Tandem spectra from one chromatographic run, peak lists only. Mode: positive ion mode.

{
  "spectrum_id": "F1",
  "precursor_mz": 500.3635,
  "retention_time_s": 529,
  "msms": [[175.0139, 100], [315.1693, 37], [176.0149, 13], [455.3233, 13], [377.1963, 11], [178.0882, 11], [497.3564, 10], [204.1674, 7], [141.1127, 6], [285.2789, 6], [193.0590, 6], [265.9597, 6], [349.1627, 6], [365.1368, 6], [485.3288, 6], [151.0938, 5], [177.0873, 5], [361.2691, 5]]
}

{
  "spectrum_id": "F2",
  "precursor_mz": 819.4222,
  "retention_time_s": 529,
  "msms": [[365.1324, 100], [366.1356, 36], [817.3986, 11], [396.2338, 6], [155.1268, 5], [367.1425, 5], [159.1331, 4], [311.1602, 4], [385.2809, 4], [233.1505, 4], [242.1487, 4], [366.0880, 4], [495.8125, 4], [701.4923, 4], [227.1275, 4], [154.0925, 4], [164.0791, 4], [184.8822, 4]]
}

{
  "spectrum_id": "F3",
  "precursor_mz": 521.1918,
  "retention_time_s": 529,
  "msms": [[478.3161, 100], [477.3099, 81], [337.0946, 54], [479.4068, 52], [507.4283, 43], [214.1527, 40], [178.0993, 39], [221.0858, 39], [115.0783, 37], [241.1689, 36], [496.3100, 36], [105.0338, 34], [177.0894, 34], [379.1928, 34], [504.3353, 34], [211.1167, 33], [337.1576, 33], [337.8580, 33]]
}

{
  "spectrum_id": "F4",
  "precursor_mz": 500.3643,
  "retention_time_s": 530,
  "msms": [[175.0134, 100], [315.1710, 39], [455.3212, 16], [176.0162, 11], [316.1732, 8], [177.0886, 8], [456.3313, 7], [141.1612, 6], [193.0228, 6], [365.1282, 6], [157.0034, 4], [337.1019, 4], [117.0875, 4], [172.9749, 4], [199.1364, 4], [497.3525, 4], [178.0917, 4], [415.2712, 4]]
}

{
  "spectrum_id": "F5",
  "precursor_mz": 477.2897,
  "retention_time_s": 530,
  "msms": [[337.1508, 100], [475.3105, 35], [155.1803, 31], [154.0011, 30], [475.3724, 30], [175.0073, 27], [349.2295, 27], [251.1690, 26], [344.8443, 24], [366.1374, 24], [458.4286, 24], [133.0800, 23], [207.1868, 23], [223.8792, 23], [177.1601, 22], [178.0928, 22], [243.1924, 22], [383.3360, 22]]
}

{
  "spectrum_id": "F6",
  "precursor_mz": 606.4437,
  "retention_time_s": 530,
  "msms": [[597.9520, 100], [173.1522, 85], [598.9597, 80], [598.4544, 76], [365.1374, 62], [600.4316, 59], [366.1333, 55], [117.0910, 51], [233.1676, 49], [600.9285, 44], [115.1091, 43], [255.2341, 42], [267.1542, 37], [289.2368, 31], [359.2554, 31], [328.2576, 30], [353.0892, 29], [356.7937, 29]]
}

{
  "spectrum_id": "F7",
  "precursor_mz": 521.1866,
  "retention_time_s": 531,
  "msms": [[477.3044, 100], [478.3042, 40], [366.1298, 38], [441.3420, 31], [321.1784, 30], [223.2015, 29], [296.2660, 27], [320.8792, 27], [151.0229, 26], [305.9531, 26], [146.9703, 24], [281.9274, 24], [498.8495, 24], [499.0049, 24], [505.3492, 24], [98.9825, 23], [177.0854, 23], [244.1022, 23]]
}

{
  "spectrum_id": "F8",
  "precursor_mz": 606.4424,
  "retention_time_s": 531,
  "msms": [[597.9555, 100], [598.4545, 77], [173.1535, 31], [117.0893, 28], [598.9557, 28], [115.1100, 24], [366.1328, 23], [327.7571, 21], [365.1328, 21], [600.4292, 20], [233.1688, 19], [599.4509, 19], [231.1950, 18], [298.7351, 17], [600.9293, 16], [385.7963, 15], [356.7802, 15], [601.4339, 15]]
}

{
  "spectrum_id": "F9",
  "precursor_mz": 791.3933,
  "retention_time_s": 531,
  "msms": [[337.1020, 100], [338.1065, 38], [309.2803, 27], [365.1346, 10], [366.1430, 8], [310.2786, 8], [265.1822, 5], [289.2281, 5], [337.0290, 5], [618.2712, 5], [107.0918, 5], [333.1966, 5], [167.1417, 5], [541.3989, 5], [379.2559, 5], [117.0861, 4], [173.1476, 4], [189.1261, 4]]
}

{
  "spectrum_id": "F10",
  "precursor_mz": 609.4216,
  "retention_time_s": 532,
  "msms": [[606.9675, 100], [606.4662, 87], [607.4665, 74], [423.3600, 39], [598.4537, 27], [600.4307, 22], [597.9529, 18], [173.1513, 18], [607.4126, 15], [600.9351, 11], [115.1097, 10], [598.9555, 10], [424.3614, 9], [233.1706, 8], [601.4359, 7], [272.1964, 6], [117.0900, 6], [243.1745, 6]]
}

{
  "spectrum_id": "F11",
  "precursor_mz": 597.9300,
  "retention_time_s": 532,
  "msms": [[269.7186, 100], [173.1503, 89], [141.1131, 83], [298.7360, 68], [231.1929, 52], [115.1116, 44], [327.7555, 40], [356.7809, 33], [233.1708, 32], [251.1854, 29], [142.1102, 29], [595.4416, 28], [174.1577, 26], [463.3557, 25], [365.7953, 24], [385.7964, 24], [289.2394, 23], [387.2661, 23]]
}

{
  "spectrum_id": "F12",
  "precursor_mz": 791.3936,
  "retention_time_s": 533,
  "msms": [[337.1023, 100], [338.1072, 23], [309.2768, 10], [339.1047, 8], [283.2549, 7], [366.1406, 6], [511.4011, 5], [789.4833, 5], [333.2003, 4], [349.2594, 4], [182.7985, 4], [133.0984, 4], [756.5211, 4], [129.0989, 4], [263.0755, 4], [277.2105, 4], [365.1377, 4], [633.4311, 4]]
}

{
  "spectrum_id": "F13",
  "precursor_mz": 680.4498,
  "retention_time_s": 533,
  "msms": [[365.1332, 100], [337.1021, 51], [366.1365, 23], [663.4522, 21], [338.1053, 12], [664.4517, 12], [383.1382, 9], [439.2014, 8], [327.0779, 7], [367.1390, 4], [495.2614, 4], [251.0443, 3], [665.4680, 2], [384.1468, 2], [607.3890, 2], [496.2707, 2]]
}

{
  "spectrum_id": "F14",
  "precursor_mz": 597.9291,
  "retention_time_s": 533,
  "msms": [[173.1517, 100], [141.1117, 80], [298.7325, 68], [231.1913, 62], [269.7164, 54], [233.1717, 51], [115.1099, 46], [270.2194, 43], [117.0889, 41], [214.1550, 39], [299.2399, 31], [595.4310, 30], [241.2006, 29], [243.1729, 29], [289.2305, 29], [327.7635, 28], [175.0134, 26], [232.1782, 26]]
}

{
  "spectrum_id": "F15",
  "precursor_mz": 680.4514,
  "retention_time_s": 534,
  "msms": [[365.1325, 100], [337.1029, 47], [663.4497, 31], [366.1369, 21], [439.2012, 16], [383.1356, 14], [664.4551, 10], [495.2620, 10], [338.1039, 9], [327.0753, 9], [440.2082, 5], [665.4540, 3], [496.2635, 3], [384.1417, 3], [367.1367, 3], [339.1037, 3], [551.3362, 2]]
}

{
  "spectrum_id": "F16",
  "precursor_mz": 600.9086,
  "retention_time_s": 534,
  "msms": [[173.1501, 100], [598.4498, 80], [598.9560, 56], [597.9509, 38], [231.1911, 35], [233.1710, 32], [365.1335, 29], [214.1523, 28], [115.1103, 27], [243.1735, 25], [327.7701, 17], [272.1904, 16], [289.2368, 16], [299.2366, 16], [269.7159, 15], [270.2166, 15], [117.0890, 14], [185.1328, 13]]
}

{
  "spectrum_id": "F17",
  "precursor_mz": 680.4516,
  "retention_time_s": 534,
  "msms": [[365.1337, 100], [337.1028, 66], [663.4532, 53], [366.1355, 31], [439.2000, 21], [383.1392, 20], [664.4544, 19], [338.1059, 15], [327.0764, 13], [665.4535, 8], [607.3951, 8], [440.2042, 6], [495.2632, 6], [367.1370, 6], [251.0448, 5], [496.2654, 5], [384.1419, 4], [307.1100, 2]]
}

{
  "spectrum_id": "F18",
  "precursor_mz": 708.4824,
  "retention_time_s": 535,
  "msms": [[365.1334, 100], [366.1363, 23], [663.4513, 15], [383.1384, 12], [439.2010, 7], [367.1407, 7], [664.4564, 7], [327.0753, 4], [384.1414, 3], [440.2019, 3], [495.2655, 3], [243.0962, 2]]
}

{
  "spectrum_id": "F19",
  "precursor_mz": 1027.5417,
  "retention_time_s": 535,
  "msms": [[365.1334, 100], [366.1359, 36], [685.4355, 11], [686.4418, 7], [367.1348, 7], [495.2618, 4], [552.3283, 4], [497.2610, 4], [663.4382, 3], [665.4529, 3], [664.4619, 3], [408.2394, 3], [687.4525, 3], [688.4537, 3], [364.9021, 2], [951.2496, 2], [284.2556, 2], [512.7415, 2]]
}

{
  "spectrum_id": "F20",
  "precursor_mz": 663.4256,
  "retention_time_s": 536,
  "msms": [[607.3909, 100], [327.0757, 100], [439.1992, 70], [383.1399, 63], [608.3932, 63], [251.0437, 52], [365.1360, 46], [440.2005, 37], [551.3264, 30], [384.1416, 29], [366.1353, 28], [328.0715, 27], [495.2614, 23], [660.4510, 22], [91.0522, 19], [661.4396, 18], [646.6545, 17], [117.0876, 17]]
}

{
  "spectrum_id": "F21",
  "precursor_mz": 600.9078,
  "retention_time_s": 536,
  "msms": [[598.4563, 100], [173.1526, 81], [597.9498, 57], [598.9515, 54], [269.7167, 46], [231.1908, 40], [115.1097, 39], [243.1724, 33], [301.2160, 30], [214.1534, 29], [261.1058, 26], [365.1337, 26], [299.7363, 25], [411.2692, 24], [270.2213, 23], [347.2789, 21], [174.1548, 20], [298.7398, 20]]
}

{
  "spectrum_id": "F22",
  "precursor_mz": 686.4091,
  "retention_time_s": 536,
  "msms": [[665.4477, 100], [441.2076, 54], [497.2681, 54], [666.4502, 51], [365.1217, 48], [384.1360, 42], [292.1196, 38], [683.5218, 38], [243.1708, 37], [296.2628, 35], [401.7382, 35], [494.2424, 35], [108.0899, 34], [169.0440, 34], [205.0064, 32], [215.1401, 32], [233.1658, 32], [436.7518, 32]]
}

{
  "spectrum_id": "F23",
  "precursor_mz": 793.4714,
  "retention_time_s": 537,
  "msms": [[337.1008, 100], [338.1025, 30], [283.2636, 13], [365.1344, 12], [262.0768, 10], [215.1810, 9], [410.0172, 9], [791.6570, 9], [168.0864, 9], [98.0669, 8], [752.4909, 8], [160.1178, 8], [181.1518, 8], [233.1810, 8], [373.9586, 8], [791.0735, 8], [119.0838, 8], [460.2953, 8]]
}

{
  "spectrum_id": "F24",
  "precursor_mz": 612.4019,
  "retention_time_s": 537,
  "msms": [[608.9454, 100], [609.4447, 99], [609.9467, 67], [610.4463, 23], [173.1504, 16], [600.9324, 8], [601.9356, 8], [115.1088, 8], [600.4300, 8], [243.1699, 7], [601.4340, 6], [231.1932, 6], [337.0984, 5], [117.0891, 4], [445.3013, 4], [369.2563, 4], [377.1913, 4], [273.1983, 4]]
}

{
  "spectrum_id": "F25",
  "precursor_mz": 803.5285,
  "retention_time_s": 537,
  "msms": [[141.1119, 100], [283.2561, 25], [495.2569, 22], [733.5024, 16], [112.0835, 15], [142.1148, 14], [801.5884, 11], [337.1044, 10], [378.2848, 10], [121.0335, 9], [270.2144, 9], [383.2428, 9], [532.2737, 9], [676.1809, 9], [175.1363, 8], [213.1560, 8], [249.0657, 8], [293.2215, 8]]
}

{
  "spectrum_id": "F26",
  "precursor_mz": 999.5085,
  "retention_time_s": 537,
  "msms": [[337.1018, 100], [685.4322, 21], [338.1045, 19], [339.1045, 7], [686.4399, 6], [439.1983, 2], [862.4752, 2], [657.0245, 2], [100.0775, 2], [336.9488, 2], [184.8877, 2], [259.1593, 2], [337.1970, 2], [611.4178, 2], [865.8358, 2]]
}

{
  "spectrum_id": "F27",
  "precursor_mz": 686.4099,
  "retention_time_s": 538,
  "msms": [[665.4592, 100], [666.4623, 54], [682.5740, 54], [295.2574, 52], [382.2198, 52], [609.4000, 49], [667.4783, 49], [441.2105, 48], [608.3943, 48], [293.1942, 44], [235.1585, 41], [294.1960, 39], [157.1204, 38], [214.1556, 38], [236.2420, 38], [243.1831, 38], [253.1834, 38], [338.9260, 38]]
}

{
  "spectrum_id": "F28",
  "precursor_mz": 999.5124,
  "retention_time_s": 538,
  "msms": [[337.1026, 100], [338.1064, 25], [685.4342, 22], [686.4414, 11], [339.1070, 4], [664.4631, 3], [337.8727, 3], [674.3674, 3], [359.0280, 3], [233.0777, 2], [319.2929, 2], [663.4561, 2], [355.1096, 2], [494.3748, 2], [171.0948, 2], [650.5074, 2], [670.5059, 2], [740.4212, 2]]
}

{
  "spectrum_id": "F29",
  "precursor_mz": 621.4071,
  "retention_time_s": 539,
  "msms": [[605.6220, 100], [309.2764, 94], [205.1032, 91], [365.1379, 88], [455.1995, 82], [120.0839, 79], [275.0301, 79], [618.4858, 79], [382.9276, 76], [173.1581, 71], [292.1603, 71], [319.2468, 71], [115.1080, 68], [404.4124, 68], [540.4234, 68], [142.0732, 65], [214.1573, 65], [265.1499, 65]]
}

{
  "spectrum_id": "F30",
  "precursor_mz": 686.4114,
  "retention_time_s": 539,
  "msms": [[666.4664, 100], [365.1382, 81], [320.2351, 77], [233.1658, 66], [665.4547, 58], [440.2055, 57], [684.6168, 57], [384.1370, 55], [401.2282, 55], [272.1986, 53], [117.0940, 51], [337.1495, 51], [684.8304, 51], [122.0154, 47], [322.2234, 47], [299.7188, 45], [647.5850, 45], [684.3792, 45]]
}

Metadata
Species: Homo sapiens
Mass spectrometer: maXis
Preparation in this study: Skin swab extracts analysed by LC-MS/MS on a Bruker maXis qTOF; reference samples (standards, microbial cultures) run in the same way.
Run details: material: skin swab
Project: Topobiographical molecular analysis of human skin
